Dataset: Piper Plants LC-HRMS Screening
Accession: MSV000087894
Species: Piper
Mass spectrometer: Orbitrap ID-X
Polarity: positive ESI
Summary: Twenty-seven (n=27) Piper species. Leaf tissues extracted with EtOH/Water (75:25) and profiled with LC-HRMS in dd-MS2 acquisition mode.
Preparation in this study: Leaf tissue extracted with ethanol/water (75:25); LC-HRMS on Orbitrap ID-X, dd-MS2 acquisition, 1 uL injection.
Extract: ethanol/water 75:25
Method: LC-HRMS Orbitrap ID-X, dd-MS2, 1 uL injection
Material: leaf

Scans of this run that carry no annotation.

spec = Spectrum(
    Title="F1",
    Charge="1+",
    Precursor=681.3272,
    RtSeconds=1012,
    masses=[593.2755, 503.2433, 549.2853, 496.2681, 575.2642, 495.2671, 635.2858, 552.3337, 607.2911, 576.2686, 143.1115, 137.8925, 172.1077],
    heights=[999, 415, 413, 192, 141, 104, 86, 86, 52, 36, 32, 30, 29]
)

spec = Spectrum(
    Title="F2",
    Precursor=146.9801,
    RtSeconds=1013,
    masses=[64.9274, 105.9543, 123.9650, 79.0545],
    heights=[999, 131, 62, 38]
)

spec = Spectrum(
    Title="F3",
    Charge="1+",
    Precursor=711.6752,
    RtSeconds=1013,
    masses=[362.3475, 350.3473, 98.0612, 362.2910, 362.2668],
    heights=[999, 293, 100, 32, 30]
)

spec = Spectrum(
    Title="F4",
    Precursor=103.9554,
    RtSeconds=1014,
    masses=[60.0806, 62.9288, 58.0650, 59.0727],
    heights=[999, 362, 226, 54]
)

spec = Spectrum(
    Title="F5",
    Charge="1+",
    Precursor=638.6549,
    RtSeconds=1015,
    masses=[310.3112, 309.3270, 327.3374, 282.2796],
    heights=[999, 248, 196, 22]
)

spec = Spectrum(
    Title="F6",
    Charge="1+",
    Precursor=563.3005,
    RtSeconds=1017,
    masses=[563.3005, 462.2358, 535.2943, 435.2538, 461.2332, 447.2179, 434.2418, 517.2600, 433.1990, 548.2719, 534.2668, 464.0698, 545.6545, 387.0581],
    heights=[999, 211, 105, 91, 67, 49, 35, 27, 17, 16, 15, 14, 13, 12]
)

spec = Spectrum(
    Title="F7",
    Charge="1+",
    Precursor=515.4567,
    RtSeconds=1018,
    masses=[416.3941, 402.3783, 72.0813, 430.3732, 444.3889, 86.0971, 515.4628, 70.0656, 84.0814, 98.0609, 121.1021, 95.0859, 89.0603, 109.1019],
    heights=[999, 845, 439, 397, 373, 327, 212, 95, 68, 61, 40, 34, 29, 27]
)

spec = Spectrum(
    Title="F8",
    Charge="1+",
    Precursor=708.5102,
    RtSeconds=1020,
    masses=[495.2736, 551.3372, 439.2107, 607.4005, 383.1471, 495.1882, 495.1471],
    heights=[999, 365, 219, 70, 45, 31, 24]
)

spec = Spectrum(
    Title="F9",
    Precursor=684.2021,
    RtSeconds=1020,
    masses=[359.0279, 341.0175, 149.0448, 221.0845, 225.0430, 91.0572, 285.0099, 355.0691, 239.0951, 299.0620, 348.3257, 167.0554, 281.0518, 418.9945],
    heights=[999, 473, 370, 327, 318, 303, 285, 243, 220, 175, 134, 130, 122, 115]
)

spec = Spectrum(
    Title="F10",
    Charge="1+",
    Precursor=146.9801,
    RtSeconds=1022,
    masses=[64.9270, 105.9536, 123.9642, 79.0540],
    heights=[999, 125, 62, 45]
)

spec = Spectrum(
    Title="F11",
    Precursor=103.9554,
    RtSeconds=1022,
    masses=[60.0806, 62.9288, 58.0650, 59.0726],
    heights=[999, 291, 246, 64]
)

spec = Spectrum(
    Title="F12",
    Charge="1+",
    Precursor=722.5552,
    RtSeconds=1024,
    masses=[277.1846, 137.0616, 148.9994, 337.2797, 249.1886, 231.1779, 95.0863, 203.1805, 111.0450, 89.0603, 295.1929, 109.1022, 121.1022, 161.0976],
    heights=[999, 708, 448, 403, 291, 261, 141, 138, 107, 93, 91, 87, 84, 82]
)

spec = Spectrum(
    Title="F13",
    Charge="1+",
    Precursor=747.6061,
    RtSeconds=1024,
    masses=[148.9995, 151.0774, 95.0868, 89.0608, 109.1026, 121.1027, 123.1183, 93.0711, 135.1189, 107.0868, 133.0880, 163.1502, 119.0871, 149.1344],
    heights=[999, 564, 434, 340, 286, 210, 176, 168, 153, 151, 127, 119, 117, 116]
)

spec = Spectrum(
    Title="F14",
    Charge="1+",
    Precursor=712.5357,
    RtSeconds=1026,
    masses=[260.2413, 248.2414, 278.2526, 119.0871, 231.2141, 94.0663, 108.0821, 243.2147, 81.0709, 260.2086, 133.1030, 131.0867, 95.0866, 145.1027],
    heights=[999, 140, 120, 66, 62, 54, 50, 47, 43, 43, 38, 37, 37, 35]
)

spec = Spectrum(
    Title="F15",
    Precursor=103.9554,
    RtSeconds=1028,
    masses=[60.0805, 62.9288, 58.0649, 59.0727],
    heights=[999, 312, 223, 68]
)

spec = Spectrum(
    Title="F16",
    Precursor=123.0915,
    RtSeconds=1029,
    masses=[123.0914, 82.0649, 80.0573, 67.0414, 55.0541, 79.0540, 65.0384, 80.0491, 108.0762, 81.0695, 67.0540, 108.0679, 53.0384, 54.0419],
    heights=[999, 305, 68, 56, 40, 38, 25, 24, 23, 22, 21, 17, 14, 8]
)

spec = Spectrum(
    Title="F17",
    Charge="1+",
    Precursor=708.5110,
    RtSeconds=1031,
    masses=[495.2740, 551.3377, 439.2110, 607.4003, 383.1472, 495.1880, 495.1486],
    heights=[999, 394, 241, 68, 40, 32, 27]
)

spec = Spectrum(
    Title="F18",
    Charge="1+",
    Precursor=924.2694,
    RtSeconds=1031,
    masses=[355.0703, 285.0105, 359.0290, 299.0624, 341.0186, 281.0520, 149.0448, 225.0436, 268.9791, 223.0643, 167.0556, 342.9982, 303.0206, 344.9767],
    heights=[999, 937, 896, 687, 376, 308, 288, 271, 266, 201, 125, 102, 94, 87]
)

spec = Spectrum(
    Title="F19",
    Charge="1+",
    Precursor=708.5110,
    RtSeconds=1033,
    masses=[495.2737, 551.3375, 439.2109, 607.4019, 383.1476, 495.1880, 495.1488],
    heights=[999, 374, 257, 68, 55, 30, 24]
)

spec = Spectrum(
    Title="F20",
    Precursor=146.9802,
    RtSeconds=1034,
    masses=[64.9270, 105.9536, 123.9642, 79.0540],
    heights=[999, 130, 68, 45]
)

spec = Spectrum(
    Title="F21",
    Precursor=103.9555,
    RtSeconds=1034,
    masses=[60.0806, 62.9289, 58.0650, 77.8808],
    heights=[999, 326, 277, 46]
)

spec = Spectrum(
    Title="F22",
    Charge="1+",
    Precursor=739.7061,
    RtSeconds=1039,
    masses=[377.3668, 378.3703, 365.3663, 376.3637, 364.3631, 366.3695, 86.0975, 112.0770, 377.3095, 113.0800, 87.1007, 304.2824, 215.0564, 486.1163],
    heights=[999, 544, 508, 490, 253, 236, 175, 117, 43, 35, 34, 26, 23, 23]
)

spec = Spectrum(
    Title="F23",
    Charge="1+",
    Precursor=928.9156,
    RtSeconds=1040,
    masses=[310.3102, 282.2792, 364.3564, 299.3062, 281.2953, 309.3261, 327.3366, 215.1494, 384.1003, 375.9895, 337.6630],
    heights=[999, 949, 712, 251, 247, 235, 216, 30, 30, 29, 26]
)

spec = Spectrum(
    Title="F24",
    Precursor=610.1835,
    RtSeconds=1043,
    masses=[310.3105, 282.2794, 355.0699, 285.0098, 221.0842, 281.2954, 327.3370, 149.0441, 299.0619, 299.3058, 309.3268, 239.0949, 268.9786, 91.0567],
    heights=[999, 918, 551, 524, 289, 260, 257, 254, 245, 222, 215, 192, 182, 173]
)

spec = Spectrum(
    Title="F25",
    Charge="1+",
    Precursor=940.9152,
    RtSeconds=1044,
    masses=[376.3566, 310.3102, 282.2791, 281.2952, 309.3262, 299.3058, 327.3365],
    heights=[999, 360, 328, 88, 87, 86, 82]
)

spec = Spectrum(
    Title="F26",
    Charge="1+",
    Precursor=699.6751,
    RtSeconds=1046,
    masses=[351.3508, 350.3475, 352.3539, 351.2974, 86.0974, 351.2750, 352.3014, 350.2946],
    heights=[999, 520, 504, 39, 32, 27, 23, 21]
)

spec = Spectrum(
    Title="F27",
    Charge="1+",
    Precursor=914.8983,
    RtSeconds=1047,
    masses=[350.3409, 282.2791, 310.3103, 299.3058, 309.3260, 327.3372, 281.2950],
    heights=[999, 380, 380, 106, 92, 82, 78]
)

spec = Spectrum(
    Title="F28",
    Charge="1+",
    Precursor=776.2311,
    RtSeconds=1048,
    masses=[355.0689, 285.0093, 299.0614, 359.0276, 281.0507, 223.0633, 341.0173, 149.0442, 268.9779, 91.0568, 225.0426, 167.0550, 344.9753, 342.9960],
    heights=[999, 807, 666, 644, 387, 344, 316, 293, 259, 197, 184, 94, 85, 71]
)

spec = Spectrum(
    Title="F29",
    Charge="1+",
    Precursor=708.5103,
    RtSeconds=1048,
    masses=[496.2773, 495.2732, 552.3408, 440.2140, 439.2100, 551.3373, 608.4049, 383.1470, 384.1482, 89.0605],
    heights=[999, 464, 384, 237, 159, 138, 101, 44, 32, 24]
)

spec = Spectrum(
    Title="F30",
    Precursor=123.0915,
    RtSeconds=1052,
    masses=[123.0914, 82.0648, 80.0573, 67.0414, 79.0539, 55.0540, 108.0761, 80.0492, 67.0540, 81.0696, 65.0384, 53.0384, 108.0681, 54.0418],
    heights=[999, 318, 76, 50, 43, 42, 28, 24, 23, 22, 21, 21, 17, 12]
)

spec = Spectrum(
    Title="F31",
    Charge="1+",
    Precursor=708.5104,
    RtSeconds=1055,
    masses=[495.2737, 551.3375, 439.2108, 607.4001, 383.1471, 495.1886, 495.1478],
    heights=[999, 382, 265, 62, 51, 33, 26]
)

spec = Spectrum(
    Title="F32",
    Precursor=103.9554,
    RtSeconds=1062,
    masses=[60.0805, 62.9288, 58.0649, 59.0727],
    heights=[999, 232, 214, 59]
)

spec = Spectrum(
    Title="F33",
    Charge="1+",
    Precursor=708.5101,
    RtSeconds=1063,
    masses=[495.2734, 551.3373, 439.2107, 607.4009, 383.1468, 495.1884, 495.1471],
    heights=[999, 390, 260, 67, 48, 32, 22]
)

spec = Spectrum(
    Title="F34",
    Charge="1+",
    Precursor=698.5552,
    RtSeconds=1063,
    masses=[277.1846, 137.0616, 313.2793, 249.1887, 231.1785, 295.1953, 81.0706, 203.1817, 95.0864, 249.9319, 135.1176, 289.2862, 158.1420, 307.3476],
    heights=[999, 585, 463, 303, 279, 147, 131, 127, 79, 73, 69, 67, 66, 64]
)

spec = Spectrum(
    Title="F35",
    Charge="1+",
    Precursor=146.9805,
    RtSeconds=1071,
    masses=[64.9274, 105.9543, 123.9650, 79.0545],
    heights=[999, 122, 65, 45]
)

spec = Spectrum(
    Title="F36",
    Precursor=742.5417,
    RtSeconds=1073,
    masses=[364.3632, 365.3664, 378.3799, 379.3829, 95.0867, 109.1026, 285.2475, 599.5127, 335.2637, 261.2236, 93.0707, 135.1178, 121.1023, 83.0862],
    heights=[999, 968, 310, 268, 174, 145, 141, 108, 107, 67, 63, 59, 57, 55]
)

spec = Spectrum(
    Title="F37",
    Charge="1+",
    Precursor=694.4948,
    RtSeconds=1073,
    masses=[495.2657, 551.3279, 439.2034, 607.3906, 383.1407],
    heights=[999, 392, 237, 71, 48]
)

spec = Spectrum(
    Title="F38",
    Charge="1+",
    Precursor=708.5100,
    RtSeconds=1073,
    masses=[495.2738, 551.3377, 439.2111, 607.4014, 383.1476, 497.2800, 495.1883, 495.1480, 496.2769],
    heights=[999, 388, 244, 71, 48, 34, 30, 25, 22]
)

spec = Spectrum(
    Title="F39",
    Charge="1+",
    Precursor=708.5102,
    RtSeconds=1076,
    masses=[495.2739, 551.3376, 439.2111, 607.4010, 383.1476, 495.1883, 497.2818, 495.1486, 496.2768],
    heights=[999, 396, 244, 79, 44, 33, 31, 26, 25]
)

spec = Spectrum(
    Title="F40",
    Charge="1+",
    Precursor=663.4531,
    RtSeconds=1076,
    masses=[495.2651, 439.2028, 383.1403, 551.3275, 327.0771],
    heights=[999, 490, 138, 122, 36]
)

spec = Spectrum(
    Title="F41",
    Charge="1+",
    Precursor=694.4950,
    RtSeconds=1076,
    masses=[496.2704, 495.2668, 552.3326, 440.2083, 439.2043, 551.3292, 608.3990, 447.2930, 383.1414, 89.0595, 384.1449, 133.0854],
    heights=[999, 467, 422, 208, 137, 114, 64, 35, 32, 31, 30, 24]
)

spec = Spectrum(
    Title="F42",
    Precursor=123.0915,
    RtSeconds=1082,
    masses=[123.0922, 82.0654, 80.0579, 79.0545, 55.0544, 67.0419, 67.0545, 108.0685, 80.0497, 108.0770, 53.0387, 65.0388, 81.0702, 107.0685],
    heights=[999, 328, 79, 55, 46, 45, 28, 25, 24, 23, 22, 21, 20, 14]
)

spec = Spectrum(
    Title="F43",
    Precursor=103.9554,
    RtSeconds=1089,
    masses=[60.0806, 62.9288, 58.0650],
    heights=[999, 737, 213]
)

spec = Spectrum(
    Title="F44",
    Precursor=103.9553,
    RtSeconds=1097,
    masses=[62.9288, 60.0806, 58.0649],
    heights=[999, 337, 69]
)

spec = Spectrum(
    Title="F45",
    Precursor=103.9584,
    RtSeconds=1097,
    masses=[62.9288, 60.0806, 58.0649, 59.0729],
    heights=[999, 428, 89, 20]
)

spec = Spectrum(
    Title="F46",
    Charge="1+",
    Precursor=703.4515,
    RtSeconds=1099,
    masses=[635.4793, 613.5787, 335.2658, 357.2481, 89.0611, 301.2184, 611.5649, 363.2170, 90.9784, 462.5636, 382.1383, 698.5963, 133.0882, 90.0659],
    heights=[999, 591, 333, 164, 139, 122, 111, 111, 88, 70, 61, 58, 54, 53]
)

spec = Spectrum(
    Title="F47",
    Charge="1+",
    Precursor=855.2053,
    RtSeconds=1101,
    masses=[855.2054, 787.5308, 519.2949, 509.3078, 735.4548, 237.7811, 136.0184, 95.0263],
    heights=[999, 393, 202, 142, 107, 76, 52, 52]
)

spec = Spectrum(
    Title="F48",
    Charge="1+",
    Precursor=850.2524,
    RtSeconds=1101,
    masses=[355.0701, 285.0101, 359.0291, 299.0625, 341.0174, 281.0522, 268.9791, 225.0437, 223.0637, 149.0448, 91.0571, 167.0553, 227.0223, 398.1427],
    heights=[999, 811, 691, 642, 320, 295, 242, 235, 221, 212, 203, 94, 78, 73]
)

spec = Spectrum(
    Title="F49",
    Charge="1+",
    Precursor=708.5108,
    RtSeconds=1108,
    masses=[495.2735, 551.3377, 439.2110, 184.0763, 607.4016, 95.0868, 383.1461, 551.5126, 495.1891, 90.9775, 81.0706, 109.1019, 89.0608, 97.1023],
    heights=[999, 390, 242, 86, 67, 45, 40, 36, 32, 31, 28, 28, 24, 22]
)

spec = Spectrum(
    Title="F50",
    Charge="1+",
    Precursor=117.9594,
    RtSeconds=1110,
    masses=[58.0649, 59.0727, 76.9326, 59.9300, 94.9432, 55.0540],
    heights=[999, 594, 94, 52, 38, 22]
)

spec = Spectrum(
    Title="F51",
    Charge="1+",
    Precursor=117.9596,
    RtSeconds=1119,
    masses=[58.0653, 59.0731, 76.9332, 59.9304, 94.9439],
    heights=[999, 625, 100, 48, 35]
)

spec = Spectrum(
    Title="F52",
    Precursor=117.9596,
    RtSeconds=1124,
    masses=[58.0649, 59.0727, 76.9327, 59.9300, 94.9434],
    heights=[999, 638, 145, 80, 67]
)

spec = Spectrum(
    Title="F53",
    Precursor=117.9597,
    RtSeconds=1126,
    masses=[58.0649, 59.0728, 76.9327, 59.9300, 94.9433],
    heights=[999, 604, 177, 89, 80]
)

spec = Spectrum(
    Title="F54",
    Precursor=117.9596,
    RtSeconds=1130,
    masses=[58.0649, 59.0728, 76.9327, 59.9300, 94.9433, 72.9369, 57.9346],
    heights=[999, 598, 197, 103, 88, 24, 21]
)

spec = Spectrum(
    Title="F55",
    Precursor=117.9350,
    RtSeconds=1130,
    masses=[58.0649, 59.0727, 76.9327, 59.9300, 94.9433, 72.9368, 57.9346],
    heights=[999, 607, 213, 120, 102, 22, 22]
)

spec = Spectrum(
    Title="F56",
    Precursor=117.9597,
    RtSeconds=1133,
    masses=[58.0650, 59.0728, 76.9329, 59.9301, 94.9434, 57.9347, 72.9369],
    heights=[999, 642, 202, 101, 94, 24, 22]
)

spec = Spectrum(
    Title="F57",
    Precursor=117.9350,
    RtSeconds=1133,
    masses=[58.0649, 59.0728, 76.9327, 59.9300, 94.9433, 72.9369, 57.9346],
    heights=[999, 610, 221, 110, 93, 25, 23]
)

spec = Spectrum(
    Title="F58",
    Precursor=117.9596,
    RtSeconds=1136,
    masses=[58.0649, 59.0727, 76.9327, 59.9300, 94.9433, 57.9346],
    heights=[999, 610, 204, 90, 84, 27]
)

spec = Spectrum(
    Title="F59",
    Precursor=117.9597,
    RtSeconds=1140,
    masses=[58.0653, 59.0732, 76.9333, 59.9305, 94.9440, 57.9350],
    heights=[999, 616, 191, 99, 78, 26]
)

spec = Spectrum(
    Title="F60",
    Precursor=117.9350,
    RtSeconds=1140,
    masses=[58.0653, 59.0732, 76.9332, 59.9304, 94.9439, 57.9350],
    heights=[999, 619, 201, 101, 87, 28]
)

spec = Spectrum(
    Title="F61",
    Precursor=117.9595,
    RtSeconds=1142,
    masses=[58.0649, 59.0727, 76.9327, 59.9300, 94.9433, 57.9346],
    heights=[999, 631, 189, 95, 84, 23]
)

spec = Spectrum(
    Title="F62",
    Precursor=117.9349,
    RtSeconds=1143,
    masses=[58.0649, 59.0727, 76.9327, 59.9300, 94.9433, 57.9346],
    heights=[999, 626, 200, 98, 89, 26]
)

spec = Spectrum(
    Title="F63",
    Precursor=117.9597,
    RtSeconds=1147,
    masses=[58.0649, 59.0728, 76.9328, 59.9301, 94.9433, 57.9347],
    heights=[999, 622, 175, 85, 73, 28]
)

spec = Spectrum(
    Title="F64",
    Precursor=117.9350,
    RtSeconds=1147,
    masses=[58.0649, 59.0728, 76.9327, 59.9300, 94.9433, 57.9346, 72.9369],
    heights=[999, 637, 183, 90, 79, 25, 22]
)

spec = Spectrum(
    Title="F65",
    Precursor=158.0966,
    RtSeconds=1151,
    masses=[78.9968, 70.9416, 97.0074, 88.9521, 111.9681, 158.0965, 54.9467, 53.9389, 106.9917, 74.9373, 75.9352, 60.9863, 92.9479, 55.9342],
    heights=[999, 998, 662, 463, 406, 375, 329, 244, 207, 194, 124, 118, 80, 66]
)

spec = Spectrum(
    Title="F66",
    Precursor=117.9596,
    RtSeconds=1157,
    masses=[58.0649, 59.0728, 76.9327, 59.9300, 94.9433, 57.9346],
    heights=[999, 635, 146, 73, 60, 22]
)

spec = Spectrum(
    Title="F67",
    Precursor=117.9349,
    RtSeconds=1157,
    masses=[58.0653, 59.0732, 76.9332, 59.9305, 94.9439, 57.9350],
    heights=[999, 624, 161, 78, 65, 29]
)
